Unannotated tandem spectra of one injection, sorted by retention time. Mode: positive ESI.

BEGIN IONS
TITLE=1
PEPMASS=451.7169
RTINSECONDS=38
434.3372 15
434.3243 55
434.2171 23
434.1516 100
416.3199 52
416.2823 22
398.3244 22
398.3059 15
398.2862 15
387.1898 7
373.2681 7
315.2450 6
203.1841 10
143.0888 4
END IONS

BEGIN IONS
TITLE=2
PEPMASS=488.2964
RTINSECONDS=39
488.3003 100
471.1601 15
415.2197 3
135.0837 8
119.0849 21
74.0989 31
END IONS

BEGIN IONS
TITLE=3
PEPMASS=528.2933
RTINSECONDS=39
528.2925 43
468.1302 17
454.1680 9
453.1420 7
415.2074 100
281.1538 4
281.1368 10
135.0833 13
129.0563 4
119.0859 59
114.0919 3
END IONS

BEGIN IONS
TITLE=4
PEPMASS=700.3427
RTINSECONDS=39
454.1741 50
453.1652 37
415.2130 7
286.1434 100
201.0595 7
119.0905 3
END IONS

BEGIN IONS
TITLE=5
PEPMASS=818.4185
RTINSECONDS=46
818.4178 26
801.3953 3
432.2360 32
415.2111 100
404.2170 17
387.1927 79
331.1301 11
281.1389 6
135.0813 3
119.0865 11
END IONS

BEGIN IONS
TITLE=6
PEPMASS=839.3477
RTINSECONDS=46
839.3456 18
453.1671 100
425.1475 18
END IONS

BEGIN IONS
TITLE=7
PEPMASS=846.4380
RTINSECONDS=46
846.4357 11
432.2365 33
415.2103 100
281.1387 7
119.0869 10
END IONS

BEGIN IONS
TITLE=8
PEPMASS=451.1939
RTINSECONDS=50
433.8895 16
433.1494 49
395.1002 71
387.1914 48
377.0904 48
369.1864 6
353.2107 5
339.0441 18
331.1301 100
323.9207 6
321.0273 15
313.1161 11
275.0679 9
257.0547 7
231.0831 9
227.0454 8
181.0187 7
175.0150 30
165.0300 8
147.0189 10
135.0267 4
117.0107 6
98.9843 3
83.0506 3
END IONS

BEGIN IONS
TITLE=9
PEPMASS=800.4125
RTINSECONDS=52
800.4125 15
432.2366 24
415.2103 100
386.2100 17
369.1829 36
313.1198 9
281.1366 6
135.0805 3
119.0865 12
END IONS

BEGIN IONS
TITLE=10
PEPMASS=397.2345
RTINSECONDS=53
397.2345 100
337.2103 3
263.1256 2
261.1124 3
256.9602 2
247.1360 4
149.0237 5
135.0796 6
133.0672 5
119.0858 73
117.0724 4
107.0880 2
91.0566 2
END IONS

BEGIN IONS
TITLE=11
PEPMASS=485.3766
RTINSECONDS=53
485.3820 15
483.7856 10
468.3810 17
468.3568 20
468.2852 4
467.3809 34
450.3761 12
450.3585 48
449.3687 12
449.3484 6
432.3896 5
432.3535 56
431.3415 10
425.1484 6
425.0975 4
425.0539 8
414.3676 14
414.3403 66
404.3589 51
403.3596 15
390.3399 12
389.3521 17
291.2252 3
279.2338 12
266.2228 3
238.1021 4
205.1601 5
119.0950 6
100.1153 8
89.1161 18
88.1130 100
88.0735 5
81.0773 3
71.0634 7
END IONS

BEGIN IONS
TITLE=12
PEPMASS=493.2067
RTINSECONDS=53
493.2113 98
451.1631 100
433.1549 22
420.2416 4
395.1013 49
387.1864 21
377.0851 11
331.1305 46
321.0284 14
313.1234 4
275.0796 8
175.0153 13
165.0325 6
END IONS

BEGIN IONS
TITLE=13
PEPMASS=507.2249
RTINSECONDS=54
451.1659 100
447.2491 6
446.9910 4
433.1460 8
395.1142 4
395.0974 8
387.1882 9
377.0885 5
339.2507 4
331.1376 4
331.1270 15
321.0317 6
280.9999 3
275.0697 5
END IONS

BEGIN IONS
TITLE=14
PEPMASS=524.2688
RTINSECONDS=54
507.2241 6
451.1640 100
433.1547 9
395.1019 20
387.1930 10
377.0905 7
331.1308 15
END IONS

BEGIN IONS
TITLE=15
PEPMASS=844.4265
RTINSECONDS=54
844.4212 14
784.2066 5
460.2679 5
454.1713 6
453.1765 4
438.1967 3
437.1927 3
432.2368 29
430.2205 18
415.2098 100
413.1965 64
395.1863 5
295.1164 4
281.1413 9
279.1218 14
263.1279 6
135.0797 4
133.0655 6
119.0874 10
END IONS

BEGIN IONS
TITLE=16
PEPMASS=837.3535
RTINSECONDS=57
837.3570 11
495.2157 15
453.1677 100
437.1925 5
423.2125 7
423.1570 62
422.2015 5
421.2036 4
416.2193 5
END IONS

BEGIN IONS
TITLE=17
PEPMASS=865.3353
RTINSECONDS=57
865.3476 11
805.0721 5
745.2728 3
495.2223 4
481.2031 5
480.2356 3
453.1689 100
451.2117 7
451.1524 64
450.2027 6
437.1936 8
434.1807 9
433.1755 6
415.2130 13
END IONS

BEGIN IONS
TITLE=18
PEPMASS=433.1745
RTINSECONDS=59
433.1749 22
416.2129 100
415.2084 11
282.1406 14
281.1378 8
136.0834 7
135.0795 15
134.0671 5
133.0642 11
120.0893 19
119.0854 56
107.0858 3
END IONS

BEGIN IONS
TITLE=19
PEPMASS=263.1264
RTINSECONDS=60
263.1299 100
245.1875 5
203.1132 24
203.0782 39
161.0680 10
161.0282 19
143.0566 23
143.0329 5
143.0190 15
142.0320 2
135.0817 8
133.0646 5
119.0876 5
119.0181 11
111.0497 4
110.9961 7
107.0879 2
101.0081 40
95.0538 8
91.0559 2
86.1052 3
83.0130 3
82.9999 16
69.0319 2
55.0540 2
END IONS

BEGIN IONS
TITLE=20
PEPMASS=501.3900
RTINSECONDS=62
501.3949 100
483.2720 8
441.1138 33
441.1025 30
440.9749 22
427.4867 29
415.1996 7
360.2698 40
360.2596 40
334.9417 26
295.1189 6
135.0786 16
119.0843 38
59.0780 5
59.0636 40
END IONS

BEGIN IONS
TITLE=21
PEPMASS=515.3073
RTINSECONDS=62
515.3114 100
498.2555 3
455.2175 10
135.0810 2
59.0742 1
59.0637 11
END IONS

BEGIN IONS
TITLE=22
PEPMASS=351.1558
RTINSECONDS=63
333.2774 4
295.0991 6
277.1065 6
277.0834 100
276.1907 8
262.0657 7
259.0731 25
249.0843 4
233.0983 3
233.0566 24
231.0826 22
221.0861 5
203.0844 12
202.0745 5
193.0626 83
165.0699 7
149.0246 4
143.1231 4
133.0644 8
END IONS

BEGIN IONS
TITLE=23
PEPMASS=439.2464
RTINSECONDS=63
305.1705 9
274.9764 5
261.1091 29
261.0928 5
257.0012 8
256.9618 20
232.9637 8
214.9508 12
133.0633 16
119.0856 100
111.0436 7
105.0667 5
END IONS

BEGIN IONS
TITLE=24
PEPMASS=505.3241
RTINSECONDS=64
505.3268 100
487.3940 2
445.1382 13
445.1035 2
443.3262 6
299.2570 1
171.1457 5
END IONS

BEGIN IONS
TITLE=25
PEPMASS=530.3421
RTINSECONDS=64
530.3408 100
513.4157 6
513.1644 14
495.3764 10
474.1636 4
364.9582 7
209.1160 2
133.0624 2
120.0913 1
88.1131 13
74.1030 1
74.0939 2
END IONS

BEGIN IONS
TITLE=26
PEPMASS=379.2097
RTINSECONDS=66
319.2045 15
276.9594 10
275.0221 10
274.9738 15
258.9848 3
258.9596 27
256.9621 59
256.8859 3
232.9638 45
231.0129 12
214.9533 100
196.9598 9
196.9450 17
172.9530 11
172.9395 11
149.0220 19
109.0988 6
100.1082 6
END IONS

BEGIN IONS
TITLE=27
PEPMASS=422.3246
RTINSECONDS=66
422.3245 100
405.2674 3
405.1555 9
387.3240 10
387.2801 3
387.2676 8
387.1920 4
380.1539 1
369.2822 3
369.2646 1
362.1570 5
359.2835 3
349.1021 17
341.2747 4
331.1245 3
293.0332 10
277.2137 2
175.0085 3
159.1181 8
109.0980 3
85.0294 8
67.0546 1
57.0317 1
END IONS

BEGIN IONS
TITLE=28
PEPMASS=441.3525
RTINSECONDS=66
406.2495 100
388.3246 19
381.1493 18
381.1135 18
377.3451 69
339.0024 26
335.1209 26
321.2276 67
321.2142 17
318.9725 17
280.1552 8
260.9622 8
172.9434 79
159.1127 12
150.0213 12
133.0643 16
120.0874 10
119.0885 77
67.0546 4
59.0640 25
END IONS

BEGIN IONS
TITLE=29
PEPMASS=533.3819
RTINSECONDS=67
533.3797 100
516.3687 3
516.3453 9
474.2437 12
474.2030 24
473.1395 3
279.1616 2
137.0672 3
136.9400 3
119.0257 14
104.1119 6
END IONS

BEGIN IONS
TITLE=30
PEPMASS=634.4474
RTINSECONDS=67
634.4531 100
617.4300 19
617.4062 4
617.2617 4
467.3308 4
383.2476 4
339.2519 1
339.1673 16
336.1254 2
238.2199 2
221.1349 3
198.2206 3
177.1087 7
133.0822 5
89.0583 2
END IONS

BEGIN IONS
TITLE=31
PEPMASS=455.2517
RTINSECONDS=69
455.2507 100
119.0811 3
59.0628 87
END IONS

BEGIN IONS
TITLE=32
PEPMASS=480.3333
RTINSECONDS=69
480.3278 100
471.8215 39
463.3606 2
463.3357 4
463.3120 2
463.1935 2
463.1653 17
462.3313 2
445.3318 13
427.3038 2
420.2008 6
420.1832 30
408.7515 21
355.0612 15
341.0309 8
291.2329 14
281.0479 22
265.1602 2
247.2038 16
223.0611 14
221.1496 5
177.1171 5
165.0907 6
163.1164 3
147.0829 8
133.0870 12
121.0730 9
121.0604 6
89.0593 7
85.1029 8
71.0873 6
57.0717 3
END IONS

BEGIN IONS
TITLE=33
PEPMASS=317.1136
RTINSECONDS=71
317.1138 100
300.2603 2
274.9736 14
264.2511 1
256.9633 25
236.2408 1
196.9544 4
196.9149 2
176.1559 1
136.9367 6
98.9767 2
95.0858 2
67.0534 1
END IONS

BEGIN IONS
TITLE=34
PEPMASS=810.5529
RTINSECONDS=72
810.5526 100
793.5261 13
414.2242 3
397.1993 63
291.2315 3
263.1274 6
133.0853 2
END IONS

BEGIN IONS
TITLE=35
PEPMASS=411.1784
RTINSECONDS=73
411.1730 89
309.1709 18
291.1649 13
235.0665 12
149.0207 15
135.0046 12
133.0635 100
END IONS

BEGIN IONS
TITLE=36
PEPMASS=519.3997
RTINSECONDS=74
502.3022 45
428.2149 83
416.9929 31
416.2382 31
415.2339 31
398.9804 100
323.2794 52
301.1352 26
295.2048 17
256.9662 53
214.9400 15
124.9935 17
122.0775 6
119.0839 19
END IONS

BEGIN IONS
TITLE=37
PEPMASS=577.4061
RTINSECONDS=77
560.3758 100
456.1914 12
335.2163 3
278.2096 9
277.2206 6
277.2088 3
121.0668 15
END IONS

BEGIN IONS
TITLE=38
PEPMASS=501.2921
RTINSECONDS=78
501.2933 100
59.0631 36
END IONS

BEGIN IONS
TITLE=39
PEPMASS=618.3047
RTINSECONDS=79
618.3049 100
563.4539 1
558.2891 19
506.7373 1
502.2599 11
499.2286 1
499.2093 2
473.1912 2
455.1865 5
443.2149 1
443.1815 3
439.1947 2
337.1954 1
319.1933 7
236.9836 1
162.9491 1
104.1078 7
86.0982 1
END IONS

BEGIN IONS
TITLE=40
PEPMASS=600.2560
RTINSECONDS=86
600.2529 100
542.3218 2
540.2679 2
540.2331 22
503.1761 2
497.1945 6
479.1853 43
343.1911 7
59.0628 18
END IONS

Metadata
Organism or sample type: Homo sapiens
Material: plasma
Time: visit 4
Clinical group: metabolic syndrome
Project: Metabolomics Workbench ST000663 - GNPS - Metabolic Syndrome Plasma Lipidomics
